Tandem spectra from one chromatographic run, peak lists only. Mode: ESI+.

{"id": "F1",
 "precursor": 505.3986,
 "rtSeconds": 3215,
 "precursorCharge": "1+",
 "mzs": [487.589, 488.367, 445.510, 184.189, 446.427, 207.202, 183.053, 459.705, 409.249, 379.167, 416.358, 469.692],
 "intensities": [999, 100, 92, 69, 61, 46, 38, 36, 34, 34, 33, 31]}

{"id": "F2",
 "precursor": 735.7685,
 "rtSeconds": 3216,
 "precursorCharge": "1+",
 "mzs": [184.073, 369.392, 368.388, 185.077, 186.077, 387.288],
 "intensities": [999, 267, 243, 220, 146, 70]}

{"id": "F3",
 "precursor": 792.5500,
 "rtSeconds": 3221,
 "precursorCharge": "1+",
 "mzs": [651.664, 607.708, 184.049],
 "intensities": [999, 157, 102]}

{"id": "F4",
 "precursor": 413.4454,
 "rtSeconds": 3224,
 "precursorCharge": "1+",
 "mzs": [394.773, 301.206, 313.228, 269.240, 369.413, 385.991, 273.328, 245.170, 357.341, 356.422, 272.258, 312.385, 297.689, 321.260],
 "intensities": [999, 679, 461, 317, 299, 264, 261, 238, 180, 164, 163, 154, 151, 129]}

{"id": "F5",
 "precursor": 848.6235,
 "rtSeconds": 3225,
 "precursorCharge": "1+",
 "mzs": [830.730, 790.656, 665.634, 789.758, 566.426, 663.777, 564.333, 788.689, 605.772, 831.712, 813.814, 666.619, 184.091, 607.592, 651.689, 717.885, 794.759, 816.804, 565.701, 681.817, 563.373, 608.513, 488.452, 575.616, 551.520, 656.662, 812.700, 814.652],
 "intensities": [999, 797, 760, 716, 518, 494, 454, 415, 291, 191, 190, 180, 154, 150, 142, 133, 133, 127, 126, 124, 122, 121, 118, 110, 107, 102, 101, 101]}

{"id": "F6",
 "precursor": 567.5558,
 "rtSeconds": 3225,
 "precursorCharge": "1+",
 "mzs": [271.273, 511.260, 254.247, 567.555, 282.279, 238.078, 237.078, 281.295, 299.306, 253.265, 280.858, 267.268, 298.199, 259.095, 453.972, 156.045, 299.847, 374.824, 223.180, 463.833, 104.891, 427.874],
 "intensities": [999, 919, 885, 763, 750, 481, 444, 433, 428, 261, 256, 255, 235, 231, 229, 220, 220, 219, 219, 207, 206, 196]}

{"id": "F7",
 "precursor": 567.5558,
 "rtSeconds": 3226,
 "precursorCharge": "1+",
 "mzs": [511.339, 549.687, 550.736, 237.206, 238.115, 549.049, 283.225, 522.618, 512.452, 312.215, 531.724, 535.604, 469.915, 521.867, 513.564, 311.206, 285.317, 450.677, 507.558, 300.361, 371.368, 491.586, 446.317, 551.569, 226.215, 175.106, 532.900, 457.937],
 "intensities": [999, 909, 899, 518, 432, 291, 287, 148, 110, 110, 99, 92, 75, 73, 70, 69, 63, 62, 60, 54, 54, 53, 52, 49, 47, 45, 44, 44]}

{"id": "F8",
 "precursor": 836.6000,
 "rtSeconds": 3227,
 "mzs": [184.076, 651.696, 185.075, 186.097, 818.931],
 "intensities": [999, 679, 280, 86, 42]}

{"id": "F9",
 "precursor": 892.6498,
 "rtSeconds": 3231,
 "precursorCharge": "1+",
 "mzs": [184.073, 707.596, 294.089, 509.198, 278.276, 666.273, 153.940, 242.138, 456.946, 469.148, 391.377, 257.732, 124.917, 643.485, 211.214, 709.322, 460.252, 142.061, 94.958, 709.386],
 "intensities": [999, 337, 106, 87, 78, 72, 71, 68, 65, 64, 62, 62, 62, 62, 61, 60, 60, 59, 58, 58]}

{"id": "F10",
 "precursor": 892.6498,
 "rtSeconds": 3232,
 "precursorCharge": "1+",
 "mzs": [707.727, 874.746, 834.781, 761.783, 760.774, 706.741, 747.756, 705.682, 791.727, 794.780, 833.833, 875.761],
 "intensities": [999, 174, 155, 112, 75, 53, 49, 48, 38, 37, 32, 31]}

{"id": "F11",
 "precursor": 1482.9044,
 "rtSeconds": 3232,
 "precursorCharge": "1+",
 "mzs": [184.073, 1287.306, 1299.002, 185.076, 1285.531, 489.714, 1286.508, 452.141, 1250.648, 636.536, 321.174, 1193.021, 880.057, 601.524, 305.006, 567.125, 424.356, 163.837, 117.991],
 "intensities": [999, 227, 158, 110, 82, 66, 63, 62, 60, 60, 58, 55, 54, 54, 54, 53, 52, 52, 44]}

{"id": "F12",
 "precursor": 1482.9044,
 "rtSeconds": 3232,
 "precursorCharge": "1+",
 "mzs": [601.618, 742.724, 767.752, 626.779, 768.714, 766.762, 575.768, 790.765, 791.782, 693.688, 576.687, 741.881, 692.715, 625.710, 743.768, 717.707, 716.680, 602.595, 974.924, 1177.153, 1466.118, 627.772, 1408.500, 746.650, 740.737, 973.970, 1176.189, 744.588],
 "intensities": [999, 806, 358, 268, 257, 247, 227, 213, 210, 200, 193, 182, 171, 145, 127, 127, 109, 103, 68, 64, 63, 55, 55, 55, 51, 50, 45, 43]}

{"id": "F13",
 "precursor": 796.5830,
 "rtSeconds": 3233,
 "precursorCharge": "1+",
 "mzs": [184.028, 655.628, 737.537, 778.659],
 "intensities": [999, 416, 150, 41]}

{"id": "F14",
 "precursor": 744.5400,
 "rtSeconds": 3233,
 "mzs": [603.657, 602.866, 601.729, 184.063, 575.653, 604.309],
 "intensities": [999, 187, 102, 63, 49, 32]}

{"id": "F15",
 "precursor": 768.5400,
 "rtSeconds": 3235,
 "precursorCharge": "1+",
 "mzs": [184.073, 146.981, 627.525, 585.484, 340.292, 563.502, 339.288],
 "intensities": [999, 108, 104, 64, 45, 44, 31]}

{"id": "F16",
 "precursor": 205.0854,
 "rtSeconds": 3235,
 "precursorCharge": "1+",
 "mzs": [205.087, 126.015, 104.867],
 "intensities": [999, 865, 842]}

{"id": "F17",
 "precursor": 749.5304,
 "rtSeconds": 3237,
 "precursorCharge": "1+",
 "mzs": [184.073, 185.077, 186.077, 386.276, 385.273],
 "intensities": [999, 316, 259, 56, 39]}

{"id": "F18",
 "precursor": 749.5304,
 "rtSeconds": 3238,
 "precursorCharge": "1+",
 "mzs": [364.355, 365.363, 388.355, 731.686, 389.333, 184.105, 386.353, 385.398, 185.116, 362.377, 186.154, 608.611, 391.375, 625.768, 390.317],
 "intensities": [999, 831, 568, 509, 491, 376, 368, 260, 133, 124, 85, 57, 46, 45, 40]}

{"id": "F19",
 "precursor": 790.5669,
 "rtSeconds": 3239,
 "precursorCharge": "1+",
 "mzs": [605.704, 184.121, 649.647, 550.470],
 "intensities": [999, 304, 172, 47]}

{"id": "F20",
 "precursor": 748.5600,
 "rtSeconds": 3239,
 "mzs": [184.073, 185.077, 385.273, 186.077, 361.273],
 "intensities": [999, 231, 107, 95, 33]}

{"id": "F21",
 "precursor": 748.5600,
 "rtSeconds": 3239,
 "mzs": [364.351, 388.370, 184.140, 730.681, 385.408, 185.131, 361.389, 186.211, 390.402, 607.702, 624.698],
 "intensities": [999, 696, 645, 397, 387, 202, 146, 88, 66, 63, 51]}

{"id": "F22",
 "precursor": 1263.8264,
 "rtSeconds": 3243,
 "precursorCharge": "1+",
 "mzs": [956.954, 955.965, 794.906, 613.788, 793.803, 632.807, 614.656, 955.131, 612.992, 631.807, 1246.086, 680.638, 630.788, 264.305, 990.004, 600.918, 965.049, 1007.801],
 "intensities": [999, 504, 203, 177, 144, 135, 131, 123, 93, 83, 80, 63, 60, 52, 46, 44, 33, 32]}

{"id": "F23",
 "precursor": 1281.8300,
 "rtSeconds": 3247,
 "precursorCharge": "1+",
 "mzs": [1263.952, 1248.045, 1250.144, 1116.022, 1238.139, 306.358, 663.532, 758.550, 874.227, 1174.997, 819.707, 741.190, 699.105, 630.546, 1103.260, 879.692, 845.557, 990.973, 1048.026, 673.537, 1168.793, 775.916, 655.602, 1183.024, 1181.162],
 "intensities": [999, 534, 317, 254, 246, 176, 167, 167, 154, 142, 140, 134, 111, 108, 103, 101, 97, 82, 81, 77, 65, 60, 54, 50, 32]}

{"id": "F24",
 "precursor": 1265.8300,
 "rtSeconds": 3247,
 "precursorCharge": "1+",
 "mzs": [1062.989, 958.851, 1247.960, 956.984, 683.536, 738.924, 957.912, 956.174, 558.858, 613.647, 602.525, 631.826, 859.833, 643.577, 576.842, 784.684, 795.923, 588.583, 1164.461, 1019.728, 627.674, 633.808, 1104.144, 685.550, 780.043, 662.574, 701.496, 614.840],
 "intensities": [999, 875, 840, 589, 319, 283, 259, 249, 223, 209, 200, 171, 167, 165, 156, 154, 144, 140, 127, 125, 124, 106, 106, 104, 102, 100, 96, 95]}

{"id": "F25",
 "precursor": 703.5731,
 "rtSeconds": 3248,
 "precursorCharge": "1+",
 "mzs": [184.058, 563.607, 185.030, 686.692],
 "intensities": [999, 255, 148, 138]}

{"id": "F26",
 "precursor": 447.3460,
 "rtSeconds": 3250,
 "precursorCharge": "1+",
 "mzs": [289.198, 141.137, 307.211, 85.121, 149.108, 429.431],
 "intensities": [999, 873, 392, 244, 56, 31]}

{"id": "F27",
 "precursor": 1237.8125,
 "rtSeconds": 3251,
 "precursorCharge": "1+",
 "mzs": [930.965, 929.966, 768.839, 606.793, 928.882, 767.907, 605.851, 586.696, 604.890, 766.971, 588.762, 587.804, 1220.172],
 "intensities": [999, 468, 172, 124, 123, 93, 91, 89, 89, 60, 48, 45, 43]}

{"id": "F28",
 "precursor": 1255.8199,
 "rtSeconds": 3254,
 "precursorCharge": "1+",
 "mzs": [1238.153, 1132.080, 1196.945, 859.884, 924.287, 619.628, 1180.426, 802.893, 633.654, 1224.573, 1052.918, 1025.877, 991.884, 986.845, 1211.190, 808.771, 627.746, 676.456, 747.348, 569.557, 353.387, 1211.798, 1178.075, 833.133, 1225.236, 716.892, 389.118, 655.439],
 "intensities": [999, 247, 240, 193, 187, 180, 180, 179, 166, 144, 142, 141, 138, 133, 121, 111, 108, 98, 94, 68, 64, 64, 62, 59, 54, 51, 49, 43]}

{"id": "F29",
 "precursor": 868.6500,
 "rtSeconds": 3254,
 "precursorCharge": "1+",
 "mzs": [184.073, 309.278, 683.583, 246.088, 685.451, 95.085, 262.082, 864.147, 425.660, 116.035],
 "intensities": [999, 135, 126, 110, 38, 38, 36, 36, 35, 31]}

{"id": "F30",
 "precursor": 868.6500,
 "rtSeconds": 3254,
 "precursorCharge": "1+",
 "mzs": [683.757, 682.900, 810.747, 727.806, 681.758, 850.745, 809.700, 808.765, 655.785, 184.210],
 "intensities": [999, 231, 126, 116, 112, 110, 73, 38, 36, 36]}

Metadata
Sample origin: Mus musculus; MERS coronavirus
Mass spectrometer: LTQ Orbitrap Velos
Run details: time: day 4; treatment: icMERS-CoV MA1 infection, 5x10^6 pfu; material: lung; dose: 5x10^6 pfu; method: lipidomics LC-MS/MS positive mode, LTQ Orbitrap Velos, HSS T3; strain: C57BL/6J-hDPP4
Data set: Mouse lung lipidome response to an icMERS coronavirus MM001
